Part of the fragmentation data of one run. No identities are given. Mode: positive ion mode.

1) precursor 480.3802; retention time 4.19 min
(480.373 1000)
(420.353 194)
(462.363 141)
(88.113 140)
(89.116 56)
(153.053 47)
(392.320 39)
(167.993 25)
(322.246 24)
(294.216 21)

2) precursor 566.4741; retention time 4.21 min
(566.469 1000)
(369.351 942)
(88.113 184)
(548.372 92)
(428.306 27)
(161.130 21)
(233.224 20)
(203.176 17)
(549.356 16)
(259.245 15)

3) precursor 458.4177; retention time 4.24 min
(458.420 1000)
(88.114 916)
(441.326 177)
(398.292 172)
(441.384 137)
(315.175 118)
(423.389 96)
(153.019 83)
(391.353 65)
(441.406 64)

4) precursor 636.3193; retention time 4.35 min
(619.293 1000)
(636.321 146)
(589.284 96)
(563.232 26)
(533.220 10)

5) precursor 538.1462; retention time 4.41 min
(223.063 1000)
(281.051 938)
(538.143 656)
(521.119 558)
(207.032 397)
(299.062 197)
(397.364 180)
(297.082 130)
(503.104 107)
(480.260 55)

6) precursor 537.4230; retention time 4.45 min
(537.423 1000)
(59.061 107)
(504.098 37)
(282.052 29)
(281.048 28)
(479.375 26)
(372.934 25)
(479.200 21)
(400.040 20)
(520.363 17)

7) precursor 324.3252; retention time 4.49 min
(324.324 1000)
(149.023 139)
(279.158 116)
(205.086 68)
(86.098 18)
(279.088 8)
(307.163 8)

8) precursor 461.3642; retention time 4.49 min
(461.363 1000)
(419.351 588)
(443.351 319)
(177.058 66)
(71.061 65)
(179.072 48)
(149.062 37)
(425.359 33)
(219.135 27)
(191.102 26)

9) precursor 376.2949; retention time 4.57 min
(341.300 1000)
(359.318 643)
(341.211 447)
(341.318 444)
(359.220 367)
(359.331 275)
(256.962 233)
(81.074 153)
(374.266 141)
(341.218 134)

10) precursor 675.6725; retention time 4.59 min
(338.341 1000)
(675.676 446)
(184.072 309)
(321.314 93)
(185.076 87)
(303.303 46)
(616.171 39)
(186.078 38)
(657.521 14)
(397.290 13)

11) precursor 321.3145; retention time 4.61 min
(321.312 1000)
(303.310 217)
(149.024 166)
(219.175 115)
(191.068 71)
(304.255 54)
(303.232 54)
(286.205 52)
(196.097 43)
(104.996 42)

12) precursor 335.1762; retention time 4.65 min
(335.174 1000)
(243.177 202)
(271.207 185)
(279.108 174)
(215.147 137)
(223.050 128)
(256.975 81)
(277.120 74)
(193.038 66)
(283.148 64)

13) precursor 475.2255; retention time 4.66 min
(419.164 1000)
(475.228 672)
(418.162 300)
(417.163 92)
(363.099 84)
(147.019 51)
(361.093 45)
(362.096 43)
(229.006 38)
(363.191 36)

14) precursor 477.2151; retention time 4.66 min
(417.158 1000)
(335.177 452)
(361.095 321)
(279.113 230)
(271.204 147)
(305.034 115)
(223.052 109)
(477.219 81)
(215.144 79)
(243.173 33)

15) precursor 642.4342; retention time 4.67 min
(625.404 1000)
(642.429 713)
(505.351 275)
(625.325 247)
(385.293 156)
(119.086 131)
(487.342 107)
(239.237 60)
(367.282 28)
(569.254 26)

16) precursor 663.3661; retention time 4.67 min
(663.370 1000)
(607.395 91)
(605.300 68)
(605.319 50)
(643.293 44)
(184.075 38)
(621.303 33)
(59.062 30)
(622.290 26)
(603.405 26)

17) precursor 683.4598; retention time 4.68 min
(623.315 1000)
(683.458 441)
(567.251 182)
(622.312 178)
(511.192 127)
(510.188 92)
(566.249 73)
(621.314 44)
(509.182 25)
(336.179 24)

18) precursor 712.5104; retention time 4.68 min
(712.510 1000)
(88.111 323)
(621.291 224)
(694.354 158)
(89.116 140)
(621.314 133)
(644.288 67)
(644.309 51)
(644.325 51)
(694.397 35)

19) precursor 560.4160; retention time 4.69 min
(88.113 1000)
(542.448 426)
(543.414 341)
(305.254 256)
(341.266 203)

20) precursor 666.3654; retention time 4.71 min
(666.366 1000)
(621.309 920)
(509.185 100)
(565.245 88)
(453.123 22)
(433.154 20)
(335.177 19)
(279.114 13)
(271.206 12)
(223.053 10)

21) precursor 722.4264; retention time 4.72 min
(621.309 1000)
(722.423 820)
(102.129 276)
(509.183 83)
(565.246 66)
(101.107 17)
(335.175 17)
(433.153 15)
(453.123 15)
(720.124 12)

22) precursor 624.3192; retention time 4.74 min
(624.318 1000)
(512.190 166)
(568.254 144)
(511.188 116)
(567.249 48)
(456.128 33)
(455.128 32)
(510.188 27)
(280.116 20)
(337.183 19)

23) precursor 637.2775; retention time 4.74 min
(621.308 1000)
(565.241 339)
(509.184 295)
(581.235 137)
(453.116 73)
(637.276 71)
(335.184 59)
(279.113 48)
(271.205 45)
(620.401 43)

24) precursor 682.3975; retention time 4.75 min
(622.310 1000)
(566.249 318)
(510.187 304)
(621.309 238)
(509.183 169)
(565.245 108)
(454.125 71)
(336.180 64)
(335.175 55)
(453.121 55)

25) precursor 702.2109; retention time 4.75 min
(702.209 1000)
(355.069 491)
(371.099 422)
(429.083 406)
(644.294 306)
(445.118 266)
(341.018 200)
(643.291 136)
(281.051 117)
(667.172 112)

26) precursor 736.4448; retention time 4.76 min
(736.441 1000)
(116.144 493)
(623.314 99)
(621.298 71)
(621.326 34)
(676.443 33)
(184.072 33)
(622.319 29)
(547.491 26)
(115.085 16)

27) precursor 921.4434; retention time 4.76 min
(643.290 1000)
(921.439 705)
(301.141 162)

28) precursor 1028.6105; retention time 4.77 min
(621.307 1000)
(638.334 547)
(1028.610 218)
(565.247 55)
(509.184 32)
(391.284 29)

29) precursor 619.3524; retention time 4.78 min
(337.165 1000)
(560.174 937)
(509.186 894)
(565.273 706)
(559.387 468)
(339.256 456)
(456.321 423)
(453.131 421)
(602.335 364)
(509.169 335)

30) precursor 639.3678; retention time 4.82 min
(622.311 1000)
(566.250 274)
(510.188 260)
(509.185 120)
(454.126 68)
(621.309 59)
(565.247 55)
(336.180 54)
(453.121 44)
(335.176 41)

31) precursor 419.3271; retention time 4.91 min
(149.023 1000)
(275.163 282)
(127.148 194)
(71.087 193)
(85.102 132)
(293.173 128)
(57.073 77)
(167.034 38)
(121.027 12)
(153.053 10)

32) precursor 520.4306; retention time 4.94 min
(520.431 1000)
(102.129 293)
(503.309 174)
(88.114 119)
(485.299 91)
(184.075 64)
(443.264 59)
(488.402 52)
(479.364 52)
(503.389 51)

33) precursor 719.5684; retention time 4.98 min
(719.563 1000)
(184.072 248)
(465.344 193)
(441.296 155)
(617.172 55)
(701.553 51)
(301.140 50)
(447.334 14)
(717.261 8)
(437.310 8)

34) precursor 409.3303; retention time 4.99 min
(409.331 1000)
(149.023 834)
(392.287 775)
(150.027 370)
(167.033 99)
(280.162 94)
(177.089 89)
(165.091 87)
(151.074 80)
(279.195 73)

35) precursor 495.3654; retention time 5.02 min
(413.266 1000)
(495.368 634)
(419.353 372)
(435.342 59)
(477.223 57)
(381.333 55)
(153.052 41)
(125.059 40)
(375.320 29)
(59.064 27)

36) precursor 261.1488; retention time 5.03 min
(98.976 1000)
(160.033 910)
(140.003 639)
(141.003 454)
(99.978 450)
(159.032 340)
(261.150 327)
(226.102 135)
(226.190 68)

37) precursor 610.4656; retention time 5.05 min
(610.462 1000)
(431.384 957)
(165.090 243)
(550.305 154)
(550.334 80)
(355.072 79)
(593.456 74)
(575.498 63)
(184.073 43)
(494.241 35)

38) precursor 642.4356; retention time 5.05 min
(625.402 1000)
(642.435 775)
(601.452 149)
(601.424 133)
(385.282 62)
(105.068 48)
(295.241 45)
(625.315 26)
(625.463 26)
(309.248 18)

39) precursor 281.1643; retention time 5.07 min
(151.028 1000)
(150.027 789)
(149.023 625)
(281.166 306)
(207.090 206)
(206.090 83)
(121.029 41)
(205.085 40)
(123.036 38)
(122.032 36)

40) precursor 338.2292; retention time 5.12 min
(59.063 1000)
(60.083 210)
(60.066 170)
(321.316 143)
(303.302 104)
(280.097 77)
(57.073 46)
(149.022 46)
(83.084 43)
(101.053 39)

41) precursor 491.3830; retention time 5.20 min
(491.381 1000)
(59.064 396)
(101.108 209)
(100.114 118)
(101.072 73)
(212.152 11)

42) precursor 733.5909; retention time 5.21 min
(675.543 1000)
(733.594 231)
(184.073 228)

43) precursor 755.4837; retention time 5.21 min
(755.485 1000)
(697.523 370)
(638.450 149)
(514.462 49)
(184.075 16)
(572.501 15)
(696.480 9)
(185.073 6)
(262.048 6)

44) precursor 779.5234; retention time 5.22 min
(779.531 1000)
(697.525 817)
(638.450 189)
(514.458 76)
(184.074 27)
(617.186 17)
(698.553 9)

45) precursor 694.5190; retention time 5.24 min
(694.514 1000)
(579.532 407)
(664.984 61)
(474.459 38)
(492.465 34)
(492.491 32)
(448.781 21)
(407.248 20)
(280.264 15)
(415.264 14)

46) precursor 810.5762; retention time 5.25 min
(810.584 1000)
(752.524 353)
(184.071 103)
(750.463 46)
(750.496 17)
(793.510 15)
(793.544 12)
(697.493 11)
(697.530 11)
(792.539 10)

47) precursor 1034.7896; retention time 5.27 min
(697.528 1000)
(1034.793 885)
(644.314 149)
(644.290 144)
(643.299 136)
(414.266 119)
(413.280 86)
(514.439 86)
(638.439 86)
(643.269 73)

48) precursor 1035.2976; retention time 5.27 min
(697.527 1000)
(1035.298 947)
(698.535 439)
(638.452 159)
(975.450 77)
(1005.437 74)
(639.466 52)
(413.264 45)
(414.272 34)
(681.553 32)

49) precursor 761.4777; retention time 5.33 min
(703.560 1000)
(184.073 232)
(702.562 166)
(219.175 138)
(723.534 129)
(731.522 81)
(664.466 73)
(540.474 55)
(688.402 53)
(185.075 50)

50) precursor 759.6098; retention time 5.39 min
(701.557 1000)
(184.073 219)

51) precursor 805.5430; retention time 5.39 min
(805.543 1000)
(723.540 714)
(664.464 164)
(540.471 86)
(414.271 22)
(743.493 18)
(413.268 17)
(746.482 15)
(415.279 15)
(184.076 14)

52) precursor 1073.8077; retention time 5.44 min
(723.538 1000)
(1073.818 944)
(664.465 122)
(583.241 28)
(643.336 27)
(724.533 26)
(540.469 25)
(582.234 17)
(724.570 15)
(1055.676 12)

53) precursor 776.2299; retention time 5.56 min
(776.232 1000)
(371.102 310)
(355.070 245)
(445.119 163)
(429.088 131)
(503.105 115)
(741.190 111)
(281.052 100)
(341.016 89)
(184.073 77)

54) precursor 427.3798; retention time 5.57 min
(185.117 1000)
(383.182 299)
(410.415 270)
(139.111 258)
(315.249 200)
(121.099 173)
(297.241 158)
(203.125 76)
(410.359 62)
(165.091 59)

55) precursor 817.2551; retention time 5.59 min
(817.258 1000)
(219.175 102)
(759.560 80)
(758.576 67)
(800.496 61)
(712.524 58)
(59.062 56)
(798.589 55)
(764.508 53)
(632.318 49)

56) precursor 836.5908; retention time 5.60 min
(778.531 1000)
(836.593 546)
(429.366 131)
(184.073 112)
(165.091 90)
(777.449 27)
(446.394 18)
(777.496 13)
(776.078 13)

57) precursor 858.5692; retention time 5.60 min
(800.574 1000)
(776.521 833)
(800.514 383)
(798.504 229)
(593.457 148)
(184.073 123)
(711.548 104)
(798.478 92)
(798.570 92)
(74.097 78)

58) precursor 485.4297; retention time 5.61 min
(485.426 1000)
(59.063 304)
(468.363 23)
(468.316 12)

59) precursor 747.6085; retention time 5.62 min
(747.598 1000)
(689.555 592)
(184.072 312)
(729.606 11)
(219.170 10)
(469.326 10)
(491.370 9)
(301.142 8)
(729.557 8)
(465.341 7)

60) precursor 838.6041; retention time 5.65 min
(780.548 1000)
(838.613 186)
(184.073 88)
(578.513 57)
(753.517 15)
(820.594 14)
(778.046 13)
(779.600 12)
(755.539 11)

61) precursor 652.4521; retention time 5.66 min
(102.129 1000)
(594.481 798)
(551.326 313)
(528.473 257)
(301.140 194)
(101.109 136)
(635.368 121)
(439.205 100)
(551.336 56)
(88.120 45)

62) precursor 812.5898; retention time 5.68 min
(754.537 1000)
(812.595 335)
(184.072 117)
(752.534 12)

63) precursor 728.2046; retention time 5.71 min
(184.073 1000)
(185.075 90)
(219.173 85)
(669.460 54)
(125.000 51)
(709.554 44)
(300.138 38)

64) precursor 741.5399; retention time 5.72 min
(741.549 1000)
(682.476 202)
(730.537 125)
(558.482 104)
(569.450 25)
(184.073 19)
(693.437 18)
(552.500 15)
(731.549 13)
(724.543 8)

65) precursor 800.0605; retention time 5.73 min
(184.073 1000)
(391.278 748)
(784.519 747)
(741.438 606)
(742.552 546)
(782.557 498)
(392.286 353)
(740.508 242)
(780.381 124)
(742.520 121)

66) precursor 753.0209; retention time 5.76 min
(693.445 1000)
(569.451 953)
(694.449 399)
(547.470 257)
(753.021 243)
(570.451 215)
(146.982 152)
(184.074 65)
(750.122 39)
(548.469 37)

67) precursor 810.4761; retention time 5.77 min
(810.483 1000)
(752.517 440)
(184.073 142)
(693.448 82)
(569.451 56)
(725.551 51)
(792.577 33)
(625.525 20)
(802.539 19)
(751.473 18)

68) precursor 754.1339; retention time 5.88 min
(184.071 1000)
(726.555 575)
(704.581 359)
(703.574 278)
(725.537 275)
(727.563 247)
(705.571 181)
(667.459 132)
(543.492 125)
(743.456 107)

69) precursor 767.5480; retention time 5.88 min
(767.539 1000)
(578.522 718)
(756.543 233)
(750.545 129)
(626.526 114)
(184.073 97)
(339.281 67)
(577.524 65)
(730.548 33)
(185.071 29)

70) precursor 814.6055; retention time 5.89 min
(756.551 1000)
(814.601 273)
(184.072 121)
(755.462 12)

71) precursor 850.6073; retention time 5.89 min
(792.552 1000)
(850.599 385)
(184.072 138)
(830.540 18)

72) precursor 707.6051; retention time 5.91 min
(184.073 1000)
(186.077 679)
(185.076 538)
(187.079 191)
(689.575 54)
(188.083 48)
(705.346 37)

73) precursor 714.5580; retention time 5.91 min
(703.567 1000)
(573.486 523)
(666.481 372)
(184.073 351)
(542.494 229)
(704.567 47)
(502.503 29)
(704.596 28)
(701.348 21)
(520.500 18)

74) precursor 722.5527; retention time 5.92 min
(722.546 1000)
(693.007 62)
(502.499 55)
(520.505 50)
(682.461 28)
(184.073 22)
(462.797 11)
(720.231 9)
(280.270 8)
(264.272 7)

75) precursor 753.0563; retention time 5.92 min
(725.553 1000)
(703.569 828)
(184.073 391)
(666.479 264)
(753.046 194)
(726.569 151)
(743.458 112)
(542.488 103)
(619.474 97)
(704.564 63)

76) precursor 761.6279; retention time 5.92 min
(703.573 1000)
(184.072 221)

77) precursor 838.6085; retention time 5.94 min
(780.551 1000)
(838.605 220)
(184.073 104)

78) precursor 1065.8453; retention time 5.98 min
(703.572 1000)
(1065.842 581)
(725.556 577)
(184.073 101)
(704.581 65)
(666.482 62)
(726.555 52)
(779.544 26)
(804.568 21)
(542.499 21)

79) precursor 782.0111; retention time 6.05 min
(184.073 1000)
(780.068 96)
(185.075 44)
(124.999 33)
(520.339 23)
(502.326 16)
(86.098 14)

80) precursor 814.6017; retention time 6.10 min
(756.553 1000)
(814.596 376)
(184.073 124)

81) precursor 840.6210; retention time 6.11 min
(782.566 1000)
(840.618 315)
(184.073 102)

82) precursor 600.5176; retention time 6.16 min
(583.493 1000)
(309.242 540)
(327.259 436)
(295.221 333)
(277.213 300)
(565.515 214)
(565.489 188)
(583.415 136)
(295.234 125)
(199.136 95)

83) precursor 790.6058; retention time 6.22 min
(732.551 1000)
(184.073 197)
(649.518 34)
(756.541 13)

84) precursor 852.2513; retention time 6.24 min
(852.245 1000)
(806.562 252)
(355.069 147)
(371.104 131)
(794.576 107)
(447.118 100)
(357.068 94)
(184.071 86)
(373.099 80)
(817.222 79)

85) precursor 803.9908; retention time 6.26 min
(783.571 1000)
(782.568 984)
(745.477 948)
(184.073 863)
(621.482 762)
(784.571 283)
(185.076 101)
(599.500 86)
(146.982 34)
(801.984 28)

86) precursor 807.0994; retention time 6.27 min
(184.073 1000)
(185.076 71)
(125.000 45)
(804.991 30)
(803.994 27)
(86.098 19)
(496.339 13)

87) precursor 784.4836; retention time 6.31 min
(184.073 1000)
(185.076 462)
(186.077 198)
(782.075 91)
(125.000 48)

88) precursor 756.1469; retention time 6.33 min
(184.074 1000)
(125.000 23)
(185.079 20)

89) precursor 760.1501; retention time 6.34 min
(184.073 1000)
(185.076 338)
(125.000 76)
(186.077 56)
(757.147 44)
(86.098 31)
(758.143 26)
(497.343 16)
(166.063 13)
(496.339 11)

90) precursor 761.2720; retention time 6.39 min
(184.073 1000)
(185.076 377)
(186.078 234)
(125.000 39)
(759.149 33)
(187.080 23)
(86.097 18)
(758.149 17)

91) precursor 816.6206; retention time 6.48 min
(758.567 1000)
(184.073 130)

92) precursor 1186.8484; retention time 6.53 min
(1186.849 1000)
(806.561 918)
(784.578 639)
(807.570 424)
(808.579 271)
(780.550 249)
(781.549 239)
(830.559 212)
(758.574 182)
(785.572 153)

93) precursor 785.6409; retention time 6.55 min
(184.072 1000)
(185.075 386)
(783.084 266)
(125.000 99)
(184.961 65)
(184.857 60)
(497.342 48)
(86.098 44)
(496.338 38)
(602.519 34)

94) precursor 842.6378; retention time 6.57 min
(784.583 1000)
(842.635 244)
(184.072 105)

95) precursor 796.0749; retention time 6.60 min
(184.073 1000)
(784.581 577)
(785.587 453)
(796.077 108)
(747.494 82)
(623.500 69)
(748.494 62)
(794.043 40)
(786.594 28)
(624.504 27)

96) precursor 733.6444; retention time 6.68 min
(184.073 1000)
(185.076 321)
(186.077 134)
(715.599 55)
(731.266 29)
(125.000 20)

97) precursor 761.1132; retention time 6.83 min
(184.073 1000)
(125.000 109)
(185.075 81)
(758.157 55)
(86.098 47)
(496.339 35)
(759.155 24)
(166.063 23)
(184.962 19)
(504.345 16)

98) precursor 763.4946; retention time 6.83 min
(184.073 1000)
(185.076 458)
(186.077 324)
(761.163 52)
(187.080 48)
(125.000 33)

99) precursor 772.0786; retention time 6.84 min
(760.583 1000)
(184.073 990)
(761.585 848)
(772.071 189)
(723.491 151)
(599.501 113)
(185.076 92)
(724.496 91)
(600.503 64)
(762.573 50)

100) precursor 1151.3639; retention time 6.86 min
(782.568 1000)
(760.583 813)
(1151.361 354)
(723.493 83)
(783.573 80)
(834.608 73)
(184.073 62)
(761.572 55)
(599.478 28)
(780.559 20)

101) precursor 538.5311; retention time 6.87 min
(520.508 1000)
(264.268 609)
(502.498 100)
(282.279 86)
(236.236 61)
(252.267 54)
(283.048 36)
(505.107 28)
(281.050 27)
(490.496 27)

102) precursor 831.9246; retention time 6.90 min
(810.593 1000)
(184.073 868)
(811.603 851)
(773.507 728)
(649.518 665)
(772.558 174)
(648.569 167)
(185.077 122)
(773.578 98)
(812.616 67)

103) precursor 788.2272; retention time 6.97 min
(184.073 1000)
(185.076 275)
(125.000 58)
(186.077 46)
(785.091 32)
(86.097 23)
(786.082 21)
(525.372 12)
(166.062 11)

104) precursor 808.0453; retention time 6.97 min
(787.602 1000)
(749.505 662)
(786.598 612)
(184.072 513)
(625.512 416)
(788.604 394)
(603.537 99)
(185.075 73)
(146.982 39)
(465.229 24)

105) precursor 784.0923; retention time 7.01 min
(184.073 1000)
(185.076 55)
(125.000 24)

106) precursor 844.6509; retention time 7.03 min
(786.600 1000)
(844.649 263)
(184.073 102)

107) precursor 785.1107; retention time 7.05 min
(184.073 1000)
(185.075 69)
(782.565 46)
(760.584 43)
(783.564 35)
(761.569 31)
(783.602 28)
(125.000 26)
(761.598 22)
(782.111 16)

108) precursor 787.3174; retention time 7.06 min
(184.073 1000)
(185.076 219)
(785.092 83)
(125.000 74)
(86.098 33)
(524.371 25)
(784.088 21)
(525.372 18)
(166.063 14)

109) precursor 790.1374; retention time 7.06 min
(184.073 1000)
(185.076 391)
(186.078 281)
(187.081 43)
(787.602 42)
(125.000 39)
(786.603 37)
(787.091 32)

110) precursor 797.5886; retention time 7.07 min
(184.073 1000)
(786.597 483)
(656.558 113)
(185.076 101)
(749.510 63)
(625.516 50)
(795.088 43)
(787.599 31)

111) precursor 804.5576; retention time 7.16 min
(804.558 1000)
(746.601 203)
(184.071 86)
(621.485 74)
(745.480 63)
(796.589 45)
(745.510 39)
(663.561 30)
(385.278 21)
(774.612 19)

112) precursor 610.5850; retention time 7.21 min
(610.583 1000)
(575.493 718)
(593.503 114)
(338.273 112)
(312.261 105)
(59.063 103)
(339.281 99)
(337.272 71)
(313.267 65)
(311.261 57)

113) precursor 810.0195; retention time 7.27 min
(184.073 1000)
(750.546 96)
(807.638 54)
(785.648 44)
(626.522 31)
(808.012 31)
(784.588 26)
(185.078 22)
(125.000 16)
(783.617 16)

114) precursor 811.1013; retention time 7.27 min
(184.073 1000)
(808.589 43)
(185.077 35)
(786.602 30)
(125.000 29)
(809.591 27)
(808.020 25)
(787.599 22)
(811.101 21)

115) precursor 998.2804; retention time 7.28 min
(998.288 1000)
(371.102 144)
(355.067 144)
(429.088 138)
(445.119 120)
(963.257 86)
(341.019 58)
(503.114 37)
(281.048 31)
(519.137 29)

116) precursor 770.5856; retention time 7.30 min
(770.595 1000)
(629.549 444)
(184.073 179)
(768.139 8)
(341.306 6)

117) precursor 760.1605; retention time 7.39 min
(184.073 1000)
(185.076 38)
(125.000 26)
(741.618 21)
(757.225 13)
(86.097 12)

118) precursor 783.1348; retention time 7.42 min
(184.071 1000)
(764.655 280)
(723.531 138)
(602.585 126)
(599.490 113)
(236.252 95)
(185.075 81)
(780.549 72)
(264.277 67)
(599.565 63)

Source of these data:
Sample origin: Homo sapiens
This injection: time: 12 months; treatment: subcutaneous leptin; clinical group: fatty liver disease (NAFLD); material: serum; method: positive mode QTOF
Title: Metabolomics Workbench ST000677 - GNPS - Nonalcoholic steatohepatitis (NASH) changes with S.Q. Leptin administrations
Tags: Metabolomics Workbench, ST000677, MS analysis
MassIVE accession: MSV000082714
